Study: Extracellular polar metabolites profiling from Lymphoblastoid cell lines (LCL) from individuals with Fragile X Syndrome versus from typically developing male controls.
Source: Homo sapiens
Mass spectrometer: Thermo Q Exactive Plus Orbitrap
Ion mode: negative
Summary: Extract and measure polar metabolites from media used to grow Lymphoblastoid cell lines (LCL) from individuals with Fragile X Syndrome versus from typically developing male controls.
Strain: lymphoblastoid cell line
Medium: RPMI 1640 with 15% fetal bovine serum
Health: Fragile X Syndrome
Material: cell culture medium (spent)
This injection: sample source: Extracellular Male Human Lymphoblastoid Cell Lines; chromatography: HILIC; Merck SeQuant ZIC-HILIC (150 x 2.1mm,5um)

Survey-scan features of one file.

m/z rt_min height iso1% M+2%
109.039 0.28 2.4e6 - -
106.040 0.50 1.2e7 - -
93.033 0.50 7.1e5 - -
109.039 0.62 2.0e6 - -
134.035 0.62 8.9e5 - -
109.039 0.82 2.3e6 - -
146.965 0.89 8.5e5 - -
106.040 1.01 1.2e7 6 -
107.035 1.01 5.4e6 - -
109.039 1.04 2.3e6 - -
134.035 1.04 9.8e5 - -
134.035 1.35 1.1e6 - -
98.023 1.35 4.9e5 - -
106.040 1.60 1.2e7 - -
134.035 1.62 1.1e6 - -
273.127 1.84 3.8e6 29 -
259.112 1.89 5.6e5 20 -
473.283 1.89 4.5e5 33 6
106.040 1.91 1.3e7 - -
339.200 1.91 6.4e5 21 4
325.184 1.94 2.3e6 20 4
311.169 1.94 1.9e6 16 4
265.148 1.94 7.9e5 12 7
297.153 1.94 7.9e5 18 5
327.233 1.94 4.6e5 27 -
283.264 1.96 8.2e6 21 2
303.233 1.96 5.0e5 22 5
281.249 1.97 3.2e6 21 1
279.233 1.99 4.6e5 18 -
255.233 1.99 1.4e7 17 2
253.217 1.99 7.5e5 17 12
251.096 1.99 5.0e5 20 5
252.073 2.01 1.4e6 12 8
248.080 2.01 1.5e6 31 -
227.201 2.03 1.0e6 19 -
236.096 2.04 1.1e7 9 5
199.170 2.06 1.1e6 11 -
227.990 2.08 7.8e6 7 2
353.049 2.08 6.8e5 19 4
171.138 2.13 9.4e5 12 -
